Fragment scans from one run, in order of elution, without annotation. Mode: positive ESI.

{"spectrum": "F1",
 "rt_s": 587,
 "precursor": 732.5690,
 "mz": [376.2751, 376.7766, 379.2821, 380.2854, 554.4204, 554.9181],
 "y": [146, 58, 999, 172, 124, 76]}

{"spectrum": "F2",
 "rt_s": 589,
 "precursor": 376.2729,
 "mz": [81.0703, 119.0163, 121.0341, 121.0917, 135.1156, 137.1263, 174.9852, 177.1653, 212.9277, 215.0345, 247.2443, 265.2528, 329.2493, 332.8380, 333.1653, 335.1696, 339.2187, 339.2907, 356.1022, 357.2298, 357.3001, 357.3350, 358.2250, 361.1012, 370.3818, 374.1218, 374.2888, 376.2727],
 "y": [114, 84, 87, 144, 106, 76, 79, 68, 71, 68, 209, 375, 68, 84, 117, 141, 535, 250, 98, 103, 250, 73, 109, 79, 84, 84, 176, 999]}

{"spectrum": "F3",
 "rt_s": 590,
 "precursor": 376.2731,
 "mz": [93.0685, 121.0351, 121.1009, 126.0196, 131.0000, 135.0849, 149.0126, 171.0067, 216.1381, 223.0448, 227.0943, 232.8060, 244.1542, 265.2526, 270.0954, 310.9335, 314.0919, 322.2076, 334.1643, 339.2171, 339.2927, 341.2292, 356.0882, 357.2895, 373.7794, 374.1587, 374.2749, 376.2724],
 "y": [127, 111, 89, 76, 60, 64, 99, 64, 165, 60, 95, 175, 162, 283, 83, 102, 137, 83, 99, 213, 83, 121, 150, 140, 73, 73, 67, 999]}

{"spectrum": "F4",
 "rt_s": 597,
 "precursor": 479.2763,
 "mz": [87.0414, 121.0971, 133.1027, 135.1191, 155.0116, 175.1183, 193.1592, 203.1392, 212.2105, 279.2253, 285.1446, 303.2465, 308.2414, 310.2230, 320.2389, 339.2253, 393.2498, 402.3431, 441.3206, 441.3789, 459.3836, 464.2789, 474.0069, 477.2409, 477.2938, 477.3468, 477.3972, 479.2762],
 "y": [31, 31, 29, 29, 38, 26, 27, 38, 24, 24, 29, 24, 24, 53, 23, 28, 29, 37, 29, 24, 32, 41, 34, 30, 57, 45, 56, 999]}

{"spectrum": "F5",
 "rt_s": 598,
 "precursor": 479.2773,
 "mz": [89.0606, 95.0861, 127.0469, 135.1163, 155.0073, 191.1072, 229.1314, 235.1714, 249.1509, 257.0815, 260.2082, 266.0935, 278.1102, 299.0824, 340.3051, 341.2485, 431.3347, 441.3687, 443.3582, 445.4188, 459.3837, 461.4266, 462.4050, 476.3801, 476.5661, 477.3046, 477.3754, 479.2766],
 "y": [12, 11, 12, 11, 11, 12, 11, 11, 17, 23, 11, 15, 15, 11, 15, 13, 13, 25, 23, 18, 37, 13, 11, 16, 13, 33, 38, 999]}

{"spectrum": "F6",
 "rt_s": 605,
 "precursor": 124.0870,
 "mz": [123.0908, 124.0391, 124.0872, 124.3338],
 "y": [170, 279, 999, 39]}

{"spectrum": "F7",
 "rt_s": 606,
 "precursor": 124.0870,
 "mz": [83.0647, 124.0862],
 "y": [94, 999]}

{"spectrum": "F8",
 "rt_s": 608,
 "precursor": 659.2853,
 "mz": [138.1413, 139.1171, 148.0022, 189.1644, 190.1716, 208.2012, 215.1149, 233.1683, 269.2251, 315.2119, 333.2798, 357.2093, 417.0291, 575.4792, 593.3597, 607.4070, 612.4527, 614.3939, 639.4572, 643.5966, 656.3936, 656.4891, 656.5417, 657.3231, 657.3875, 657.4703, 657.5447, 659.2845],
 "y": [41, 40, 37, 36, 34, 31, 32, 57, 32, 32, 34, 34, 71, 34, 32, 32, 36, 39, 44, 37, 67, 88, 35, 36, 40, 233, 112, 999]}

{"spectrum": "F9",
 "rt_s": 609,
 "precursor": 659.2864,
 "mz": [95.0408, 104.0532, 126.0229, 138.1310, 153.0968, 164.1018, 187.1440, 191.0972, 254.1467, 277.2070, 324.1638, 358.2065, 411.3313, 458.2082, 495.2639, 496.2636, 535.3545, 575.8818, 639.3145, 643.3754, 655.4579, 656.4027, 656.4561, 656.5411, 657.3834, 657.4637, 657.5367, 659.2873],
 "y": [25, 36, 54, 24, 26, 25, 25, 31, 25, 26, 25, 36, 24, 25, 29, 28, 26, 31, 30, 29, 81, 51, 49, 33, 38, 145, 91, 999]}

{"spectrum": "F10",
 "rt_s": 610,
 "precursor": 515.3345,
 "mz": [97.0986, 133.1069, 143.0153, 151.1534, 160.1224, 197.0775, 233.1191, 234.0830, 235.9716, 295.2037, 300.2876, 337.2552, 341.3046, 361.2376, 420.2307, 462.1262, 462.2713, 480.2733, 481.2851, 497.2550, 497.3549, 512.3495, 512.5064, 512.6558, 513.3177, 513.3508, 513.4013, 515.3334],
 "y": [44, 52, 51, 46, 41, 48, 51, 77, 41, 46, 42, 62, 46, 39, 51, 51, 167, 80, 66, 39, 62, 46, 49, 45, 506, 458, 89, 999]}

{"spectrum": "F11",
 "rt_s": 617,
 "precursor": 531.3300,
 "mz": [95.0889, 109.0936, 157.1098, 161.1192, 192.2212, 205.1141, 217.1046, 235.1681, 239.1931, 245.1495, 251.0870, 252.0943, 277.1963, 284.2889, 343.2751, 385.3090, 411.3261, 417.3022, 453.2444, 454.2045, 463.2773, 486.3750, 513.4564, 528.4121, 529.2927, 529.3553, 529.4004, 531.3299],
 "y": [48, 60, 56, 48, 60, 69, 58, 63, 48, 60, 432, 180, 52, 56, 47, 60, 58, 54, 48, 60, 89, 48, 52, 65, 97, 337, 136, 999]}

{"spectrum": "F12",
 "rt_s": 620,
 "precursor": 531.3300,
 "mz": [95.0801, 133.0981, 135.1214, 143.1068, 150.1315, 180.0394, 204.1711, 208.1784, 250.1770, 250.9996, 251.0887, 253.0950, 256.0737, 261.0565, 271.1357, 280.9127, 295.2075, 333.2528, 363.2957, 401.3080, 480.2988, 498.3997, 514.3965, 528.3312, 529.2906, 529.3481, 529.4210, 531.3290],
 "y": [50, 48, 64, 53, 48, 52, 84, 46, 46, 52, 810, 48, 84, 59, 46, 78, 46, 66, 61, 66, 53, 50, 57, 62, 82, 100, 87, 999]}

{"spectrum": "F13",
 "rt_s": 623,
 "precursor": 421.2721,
 "mz": [98.9822, 127.1444, 154.9854, 155.0090, 157.0144, 165.1619, 172.1442, 192.0863, 197.1039, 245.1546, 249.2608, 259.1312, 266.2334, 267.2700, 277.0415, 283.0506, 285.1143, 345.1575, 347.1381, 355.1921, 359.2391, 364.1669, 395.2999, 401.3121, 405.3298, 419.2852, 419.3612, 421.2751],
 "y": [213, 110, 198, 999, 91, 114, 99, 110, 110, 125, 182, 140, 133, 566, 133, 122, 140, 106, 99, 228, 110, 114, 99, 106, 125, 304, 167, 517]}

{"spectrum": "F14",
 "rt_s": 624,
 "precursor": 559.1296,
 "mz": [101.0713, 122.0254, 134.1075, 206.0481, 207.1830, 223.0688, 224.0658, 247.1338, 287.0147, 299.0648, 301.0628, 319.2242, 348.2303, 355.0751, 357.0737, 357.3276, 359.0628, 373.0983, 374.1053, 415.3651, 470.4163, 539.3621, 543.3750, 556.3975, 556.4489, 557.3754, 557.4570, 559.1322],
 "y": [42, 32, 25, 26, 30, 26, 27, 30, 48, 25, 37, 25, 28, 26, 55, 27, 30, 88, 24, 34, 28, 35, 33, 96, 28, 247, 80, 999]}

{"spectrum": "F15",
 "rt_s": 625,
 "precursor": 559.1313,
 "mz": [126.0217, 147.1143, 149.0433, 177.0033, 177.1676, 197.1311, 224.0712, 225.0430, 249.1811, 264.1582, 288.0049, 299.0846, 300.0643, 301.0701, 308.2250, 324.0566, 357.0677, 367.2684, 373.0991, 413.2924, 441.3163, 444.2396, 511.4529, 520.0859, 556.4061, 557.3778, 557.4542, 559.1313],
 "y": [25, 17, 17, 16, 18, 30, 25, 30, 16, 15, 17, 24, 40, 33, 15, 17, 25, 16, 15, 17, 19, 18, 15, 17, 58, 196, 61, 999]}

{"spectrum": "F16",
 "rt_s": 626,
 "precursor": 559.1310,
 "mz": [83.0596, 91.0602, 97.1025, 137.1307, 157.0800, 191.0663, 225.0691, 227.0504, 251.0865, 253.1796, 277.2130, 287.0065, 290.1814, 299.0730, 300.2263, 319.2253, 372.0959, 373.1032, 385.3158, 406.3812, 527.9189, 541.4554, 542.3974, 556.3979, 557.1578, 557.3723, 557.4559, 559.1277],
 "y": [26, 24, 25, 32, 26, 26, 38, 44, 35, 24, 31, 38, 26, 34, 27, 29, 36, 73, 28, 31, 24, 26, 30, 94, 54, 167, 86, 999]}

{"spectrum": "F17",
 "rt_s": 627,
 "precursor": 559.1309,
 "mz": [133.0810, 149.1335, 150.0977, 177.1586, 185.1638, 225.0424, 279.2318, 286.0342, 299.0645, 300.2570, 322.2755, 336.2505, 358.0942, 372.0987, 373.0998, 391.2623, 399.1627, 415.7693, 419.2668, 523.5020, 541.3796, 542.4260, 555.4028, 556.4039, 556.4365, 557.3786, 557.4487, 559.1299],
 "y": [31, 31, 36, 34, 34, 57, 46, 39, 31, 38, 31, 37, 41, 40, 42, 38, 31, 36, 31, 32, 40, 32, 70, 95, 59, 298, 105, 999]}

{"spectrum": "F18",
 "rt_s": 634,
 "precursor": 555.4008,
 "mz": [85.0640, 91.0600, 95.0866, 141.0663, 170.1068, 199.1374, 201.1716, 202.0986, 223.0626, 225.0452, 263.2064, 277.2132, 282.0616, 282.2790, 285.0035, 299.0692, 319.1659, 356.0755, 371.0934, 374.2337, 385.3076, 460.3506, 507.3449, 524.3439, 553.3661, 553.6008, 553.8629, 555.4034],
 "y": [38, 52, 41, 48, 75, 45, 44, 40, 148, 64, 45, 61, 40, 42, 45, 40, 40, 47, 109, 41, 45, 41, 62, 48, 709, 41, 273, 999]}

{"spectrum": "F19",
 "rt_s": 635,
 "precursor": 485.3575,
 "mz": [105.0487, 116.0706, 131.0819, 132.9860, 155.0907, 158.0030, 169.0176, 169.1025, 174.1207, 177.1164, 202.1676, 203.0701, 217.0890, 217.2009, 324.7029, 336.1882, 349.1620, 356.3322, 382.2193, 387.3272, 410.3417, 441.3027, 461.2337, 483.2588, 483.3178, 483.3458, 483.3749, 485.3602],
 "y": [38, 36, 48, 40, 46, 50, 36, 55, 36, 40, 40, 60, 38, 40, 55, 40, 38, 40, 53, 53, 43, 98, 36, 106, 96, 182, 161, 999]}

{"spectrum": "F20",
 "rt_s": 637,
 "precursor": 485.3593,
 "mz": [116.0694, 155.0973, 161.0963, 199.1477, 203.0682, 207.1424, 247.7243, 276.1422, 290.1832, 300.1282, 321.2568, 342.3112, 347.1937, 364.2065, 368.1853, 416.1738, 439.2378, 447.0073, 447.1329, 471.3499, 482.2634, 482.3108, 482.3608, 482.5460, 483.2822, 483.3448, 483.3810, 485.3584],
 "y": [63, 66, 44, 69, 55, 66, 69, 61, 66, 52, 61, 52, 55, 50, 61, 132, 63, 55, 52, 50, 47, 47, 108, 72, 141, 232, 237, 999]}

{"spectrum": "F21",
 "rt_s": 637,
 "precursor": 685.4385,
 "mz": [119.0921, 135.1122, 200.1514, 211.0069, 223.1315, 225.1703, 261.2274, 276.1191, 339.2876, 350.3041, 357.2477, 371.1042, 373.1847, 380.1853, 452.2779, 457.9257, 508.2470, 520.4179, 539.4717, 653.4278, 681.4703, 682.3997, 682.4976, 682.5446, 682.9626, 683.4810, 683.5466, 685.4369],
 "y": [67, 58, 52, 60, 54, 51, 101, 49, 49, 51, 52, 54, 49, 60, 54, 54, 64, 51, 54, 51, 58, 58, 184, 66, 77, 202, 79, 999]}

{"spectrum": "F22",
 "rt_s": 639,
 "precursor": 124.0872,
 "mz": [123.0541, 123.0909, 124.0381, 124.0868],
 "y": [34, 146, 288, 999]}

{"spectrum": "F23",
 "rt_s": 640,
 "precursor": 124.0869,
 "mz": [123.0916, 124.0187, 124.0401, 124.0867],
 "y": [123, 40, 150, 999]}

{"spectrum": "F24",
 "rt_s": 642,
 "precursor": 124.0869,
 "mz": [123.0909, 124.0394, 124.0866, 124.1836],
 "y": [112, 286, 999, 27]}

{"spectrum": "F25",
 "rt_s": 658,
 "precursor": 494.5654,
 "mz": [118.9717, 131.0819, 137.0980, 145.1011, 147.1229, 169.1038, 198.0887, 219.1329, 224.9280, 232.1299, 239.0935, 243.2873, 244.1874, 251.1640, 271.1753, 275.2251, 299.1983, 303.1645, 319.2383, 371.2435, 377.8117, 413.3324, 449.3805, 475.3800, 480.2810, 491.3773, 492.3669, 494.5656],
 "y": [28, 32, 32, 31, 47, 28, 39, 25, 35, 39, 22, 27, 31, 22, 36, 26, 32, 28, 30, 23, 22, 27, 22, 22, 34, 32, 27, 999]}

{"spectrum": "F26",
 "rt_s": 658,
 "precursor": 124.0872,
 "mz": [83.0597, 124.0874],
 "y": [59, 999]}

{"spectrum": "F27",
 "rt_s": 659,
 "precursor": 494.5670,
 "mz": [94.0659, 107.0736, 124.9982, 126.0239, 141.0669, 161.1008, 166.0655, 181.0959, 184.0813, 194.1579, 196.9370, 215.1305, 231.1368, 239.1547, 277.1248, 305.2857, 306.2113, 311.2516, 381.2169, 402.8214, 417.3461, 419.2664, 437.2723, 460.3871, 489.6544, 491.3633, 492.4247, 494.5671],
 "y": [50, 60, 37, 37, 52, 42, 36, 31, 67, 30, 30, 31, 36, 42, 31, 45, 31, 37, 31, 50, 42, 44, 33, 39, 33, 33, 46, 999]}

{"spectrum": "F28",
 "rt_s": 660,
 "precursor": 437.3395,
 "mz": [106.0623, 136.0732, 145.1021, 149.0945, 155.0119, 168.0881, 188.1529, 204.0440, 241.1596, 261.2503, 287.1940, 305.0799, 319.2645, 330.1618, 360.0616, 389.7634, 392.1813, 418.3411, 422.2589, 435.3046, 437.3383],
 "y": [36, 37, 29, 36, 30, 36, 29, 36, 27, 32, 45, 19, 33, 18, 23, 36, 40, 27, 18, 25, 999]}

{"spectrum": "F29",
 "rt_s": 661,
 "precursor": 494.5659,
 "mz": [107.0635, 153.1352, 163.1486, 171.1219, 207.1508, 219.1615, 221.1301, 237.1528, 242.2818, 253.1948, 261.2301, 299.1977, 302.9241, 306.1560, 315.2335, 327.2215, 338.1970, 346.2260, 386.2387, 429.0753, 429.3647, 431.8486, 435.2220, 457.0581, 492.3293, 492.3755, 492.5559, 494.5663],
 "y": [27, 21, 27, 35, 21, 31, 44, 35, 30, 31, 31, 23, 23, 30, 23, 21, 31, 22, 28, 33, 51, 36, 31, 54, 26, 36, 28, 999]}

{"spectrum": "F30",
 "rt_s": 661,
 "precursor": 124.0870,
 "mz": [116.9760, 124.0869],
 "y": [47, 999]}

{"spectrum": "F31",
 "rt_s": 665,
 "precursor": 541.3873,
 "mz": [144.0663, 147.1163, 148.0034, 149.0104, 150.0334, 155.0748, 155.1004, 161.0976, 161.1372, 189.1259, 203.0662, 215.1391, 225.1123, 234.0860, 235.0992, 262.1581, 282.2777, 300.3025, 328.2422, 369.2906, 465.5181, 503.4072, 525.3978, 538.5132, 539.0065, 539.3680, 539.4158, 541.3832],
 "y": [63, 69, 65, 80, 72, 78, 65, 54, 56, 54, 69, 69, 65, 63, 59, 97, 121, 61, 72, 85, 85, 74, 78, 85, 115, 286, 97, 999]}

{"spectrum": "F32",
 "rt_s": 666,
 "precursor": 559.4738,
 "mz": [83.0851, 85.1034, 121.1005, 131.0852, 151.1159, 183.1198, 215.1874, 225.0435, 251.2061, 257.1961, 263.2002, 291.2278, 296.2050, 304.2439, 323.2357, 375.3159, 478.3212, 501.2899, 518.9928, 520.9778, 523.4578, 528.8001, 543.4708, 556.4318, 557.3279, 557.3765, 557.4147, 557.4640],
 "y": [254, 273, 358, 556, 254, 415, 283, 302, 283, 311, 273, 415, 273, 264, 264, 339, 254, 302, 264, 264, 622, 320, 264, 697, 556, 810, 829, 999]}

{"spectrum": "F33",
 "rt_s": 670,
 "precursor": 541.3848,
 "mz": [101.0593, 110.0354, 131.0662, 138.1396, 145.1002, 159.0965, 203.1510, 205.0902, 208.1222, 208.1678, 233.1118, 237.1409, 245.1486, 262.1562, 289.1315, 300.2986, 317.2216, 369.2354, 431.3023, 466.3098, 538.2803, 538.3903, 538.5464, 539.2711, 539.3348, 539.4001, 539.8701, 541.3846],
 "y": [48, 55, 50, 50, 51, 51, 48, 66, 55, 59, 61, 50, 90, 84, 61, 79, 51, 50, 50, 53, 70, 59, 55, 53, 143, 198, 86, 999]}

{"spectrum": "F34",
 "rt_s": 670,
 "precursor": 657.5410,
 "mz": [133.0828, 140.0663, 165.8247, 167.0323, 210.9840, 219.2163, 223.1300, 265.1650, 289.1701, 307.2608, 347.2656, 375.1309, 391.3634, 485.4104, 511.4329, 576.4417, 610.8946, 621.4298, 623.4711, 642.4739, 643.5167, 654.3779, 654.4483, 654.5184, 655.3962, 655.4509, 655.5210, 657.5355],
 "y": [63, 68, 58, 56, 53, 58, 52, 50, 73, 53, 55, 53, 53, 79, 50, 56, 63, 58, 63, 56, 52, 58, 65, 53, 69, 160, 129, 999]}

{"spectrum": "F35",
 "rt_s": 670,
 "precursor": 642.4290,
 "mz": [95.0852, 133.0839, 137.1024, 137.1325, 188.0750, 231.1429, 249.1707, 264.1610, 280.2193, 297.1175, 324.1451, 355.2045, 359.2158, 361.3135, 369.2586, 505.3432, 558.4395, 576.7492, 588.3489, 623.4356, 639.4621, 639.5275, 639.5862, 639.9427, 640.4559, 640.5204, 640.5696, 642.4222],
 "y": [25, 27, 26, 28, 28, 27, 32, 26, 25, 29, 28, 24, 27, 28, 25, 37, 31, 24, 26, 25, 90, 35, 42, 156, 187, 36, 25, 999]}

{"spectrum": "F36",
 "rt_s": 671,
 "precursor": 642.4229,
 "mz": [87.0450, 101.0682, 157.0986, 222.1170, 226.1084, 234.1584, 243.1328, 265.1671, 299.1434, 331.2669, 339.1944, 341.2043, 347.2184, 364.2543, 386.3086, 403.2802, 434.2897, 499.4484, 531.4915, 543.2490, 575.8638, 608.0468, 625.4504, 639.4236, 639.4714, 639.9503, 640.4537, 642.4308],
 "y": [37, 43, 37, 54, 35, 36, 39, 45, 64, 59, 80, 55, 36, 45, 44, 39, 39, 37, 47, 37, 56, 40, 43, 43, 108, 135, 171, 999]}

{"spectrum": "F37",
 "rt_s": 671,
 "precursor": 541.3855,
 "mz": [85.0139, 139.0782, 156.0942, 173.1338, 183.8283, 208.1087, 210.1180, 221.1533, 232.1342, 239.1434, 245.1353, 257.1337, 261.1784, 282.2799, 283.2831, 302.2190, 320.2301, 382.2005, 417.2475, 428.3641, 447.1734, 483.8852, 497.3501, 527.4263, 538.3871, 539.3001, 539.3663, 541.3903],
 "y": [57, 70, 63, 53, 55, 82, 57, 57, 55, 55, 53, 70, 57, 100, 86, 65, 55, 55, 59, 57, 78, 74, 61, 57, 80, 88, 274, 999]}

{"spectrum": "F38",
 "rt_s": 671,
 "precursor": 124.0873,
 "mz": [123.0452, 123.0883, 123.9670, 124.0383, 124.0872],
 "y": [33, 61, 20, 108, 999]}

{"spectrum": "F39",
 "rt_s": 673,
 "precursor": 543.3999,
 "mz": [85.0987, 137.0980, 147.0825, 191.0743, 205.0891, 220.1893, 241.1111, 262.1556, 264.2616, 279.2310, 282.2809, 321.1320, 398.2564, 414.1261, 482.7470, 499.3497, 517.2900, 525.3804, 540.2644, 540.3751, 540.4246, 540.5386, 541.2026, 541.3466, 541.4596, 543.3992],
 "y": [46, 51, 41, 43, 41, 41, 49, 100, 56, 47, 79, 60, 64, 60, 41, 49, 74, 80, 63, 51, 51, 144, 44, 999, 97, 615]}

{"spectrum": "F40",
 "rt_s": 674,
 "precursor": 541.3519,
 "mz": [119.0886, 146.1071, 151.0748, 178.0264, 235.0964, 235.1964, 262.1469, 283.2834, 301.2995, 313.1412, 320.2356, 402.3470, 464.2546, 481.3274, 497.3082, 509.3169, 509.3829, 516.3617, 521.4331, 525.3989, 526.3925, 538.3009, 538.3929, 539.3212, 539.3727, 539.4396, 539.4948, 541.3536],
 "y": [37, 48, 41, 39, 70, 44, 44, 36, 42, 71, 36, 42, 35, 36, 45, 44, 36, 46, 37, 63, 80, 68, 148, 77, 99, 98, 40, 999]}

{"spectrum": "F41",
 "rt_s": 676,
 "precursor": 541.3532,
 "mz": [123.0761, 126.0545, 141.1704, 144.0656, 186.0803, 217.0762, 219.1028, 225.1934, 241.2807, 256.2668, 275.1624, 282.2862, 300.2738, 320.1635, 350.0378, 387.2724, 417.2433, 432.3941, 492.0209, 493.5681, 500.4417, 538.2820, 538.3106, 538.3978, 539.3418, 539.4081, 539.5309, 541.3518],
 "y": [21, 37, 21, 26, 27, 27, 34, 29, 22, 23, 21, 29, 29, 24, 21, 23, 21, 24, 24, 22, 29, 43, 58, 66, 95, 90, 39, 999]}

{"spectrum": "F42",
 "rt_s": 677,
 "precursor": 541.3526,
 "mz": [89.0576, 90.0623, 136.0680, 138.0560, 139.0705, 144.0647, 148.0074, 150.0605, 182.1169, 234.0883, 251.1742, 251.2710, 259.1622, 282.2755, 283.2875, 293.1776, 300.2989, 367.1778, 485.2961, 497.0940, 522.4258, 538.2599, 538.3141, 538.3702, 539.3494, 539.4029, 539.8348, 541.3503],
 "y": [19, 21, 23, 18, 19, 23, 52, 23, 19, 25, 20, 23, 25, 25, 27, 30, 19, 20, 58, 19, 19, 25, 25, 26, 47, 48, 34, 999]}

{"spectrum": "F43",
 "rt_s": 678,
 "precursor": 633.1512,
 "mz": [101.0688, 149.0460, 223.0592, 225.0618, 266.0479, 279.2329, 287.0089, 300.0634, 301.0689, 355.0712, 356.0660, 357.0637, 359.0277, 371.0974, 372.0918, 373.1110, 374.1002, 375.1004, 447.1281, 597.5018, 629.4431, 630.3895, 630.4444, 630.4977, 631.3708, 631.4241, 631.4841, 633.1495],
 "y": [16, 15, 29, 13, 13, 13, 31, 27, 13, 18, 22, 15, 13, 37, 18, 48, 26, 17, 14, 13, 17, 20, 30, 15, 17, 28, 39, 999]}

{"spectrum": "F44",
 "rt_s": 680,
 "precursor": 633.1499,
 "mz": [209.0133, 223.0635, 225.0442, 226.0462, 227.0405, 269.0019, 283.0273, 285.0082, 286.0124, 298.0752, 299.0624, 301.0566, 303.2390, 344.9963, 355.0663, 356.0821, 357.0726, 371.1044, 372.1054, 373.0984, 446.1155, 447.1150, 617.4984, 621.4185, 630.4528, 631.3781, 631.4579, 633.1494],
 "y": [8, 14, 13, 9, 16, 8, 8, 13, 11, 10, 18, 13, 8, 9, 8, 24, 19, 23, 30, 55, 10, 19, 9, 9, 21, 9, 33, 999]}

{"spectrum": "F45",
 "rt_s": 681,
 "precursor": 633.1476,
 "mz": [135.1184, 166.0959, 223.0617, 224.0648, 225.0734, 226.0663, 270.9760, 277.2200, 285.0089, 299.2510, 307.2460, 331.1878, 355.0724, 356.0623, 357.0667, 362.0177, 371.1049, 373.0835, 373.1057, 447.1229, 543.4785, 589.4366, 617.5490, 629.4308, 630.4879, 631.4496, 631.5029, 633.1500],
 "y": [16, 23, 37, 29, 32, 20, 16, 18, 25, 16, 19, 15, 28, 15, 33, 15, 33, 23, 28, 34, 18, 16, 17, 27, 18, 52, 45, 999]}

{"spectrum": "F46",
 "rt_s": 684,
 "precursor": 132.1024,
 "mz": [86.0959, 132.1022],
 "y": [767, 999]}

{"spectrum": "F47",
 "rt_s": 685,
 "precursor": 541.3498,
 "mz": [119.0872, 147.8772, 148.0068, 168.0354, 175.0743, 202.0963, 233.0788, 234.0876, 235.0930, 246.8461, 252.8832, 300.2966, 309.2848, 346.8118, 388.1394, 463.1364, 485.2868, 487.3053, 521.3719, 535.7803, 538.3034, 538.3307, 538.3944, 538.5132, 539.2815, 539.3363, 539.3950, 541.3494],
 "y": [8, 8, 10, 7, 13, 7, 19, 153, 55, 10, 7, 24, 11, 8, 7, 10, 11, 10, 9, 9, 15, 16, 19, 8, 14, 22, 30, 999]}

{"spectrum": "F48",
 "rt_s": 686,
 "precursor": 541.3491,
 "mz": [143.1028, 150.1362, 175.0673, 219.2148, 234.0862, 235.0952, 245.1850, 262.1510, 262.2479, 281.1225, 282.2805, 299.2999, 300.3022, 418.3095, 421.4440, 483.4436, 485.2869, 503.4184, 514.3295, 525.4688, 532.3447, 538.3199, 538.5001, 539.0126, 539.2880, 539.3622, 539.4052, 541.3503],
 "y": [7, 7, 19, 8, 158, 37, 7, 7, 7, 7, 20, 7, 8, 8, 7, 7, 8, 11, 8, 7, 7, 9, 7, 8, 14, 22, 19, 999]}

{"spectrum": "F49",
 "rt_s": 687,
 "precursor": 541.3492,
 "mz": [87.0380, 151.0923, 168.0681, 175.0744, 217.0685, 233.0862, 234.0853, 235.0880, 284.0757, 284.2986, 309.2880, 330.2640, 371.2908, 387.2997, 431.3341, 482.1011, 485.2906, 502.2764, 504.4889, 521.2963, 527.3984, 538.2724, 538.3112, 538.3995, 539.2722, 539.3478, 539.4066, 541.3521],
 "y": [9, 10, 10, 22, 9, 17, 151, 49, 9, 12, 11, 8, 8, 9, 11, 10, 13, 8, 8, 10, 9, 9, 15, 8, 18, 25, 36, 999]}

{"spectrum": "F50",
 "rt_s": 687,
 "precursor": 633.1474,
 "mz": [105.0604, 156.0945, 167.1390, 173.1337, 180.1132, 199.1489, 215.1452, 222.7960, 275.1612, 279.2368, 287.1967, 330.1774, 372.1038, 373.0972, 417.1692, 423.4089, 435.2998, 444.1892, 525.4630, 564.9329, 613.4266, 617.5022, 629.4324, 629.4962, 630.4503, 630.4746, 631.4727, 633.1532],
 "y": [87, 69, 69, 71, 87, 65, 69, 81, 75, 130, 65, 79, 108, 87, 73, 67, 87, 67, 96, 71, 71, 104, 69, 134, 69, 100, 275, 999]}

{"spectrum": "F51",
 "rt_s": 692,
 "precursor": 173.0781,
 "mz": [104.9893, 116.1119, 154.9681, 173.0776],
 "y": [120, 206, 151, 999]}

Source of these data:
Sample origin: Mus musculus
Acquired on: maXis
Preparation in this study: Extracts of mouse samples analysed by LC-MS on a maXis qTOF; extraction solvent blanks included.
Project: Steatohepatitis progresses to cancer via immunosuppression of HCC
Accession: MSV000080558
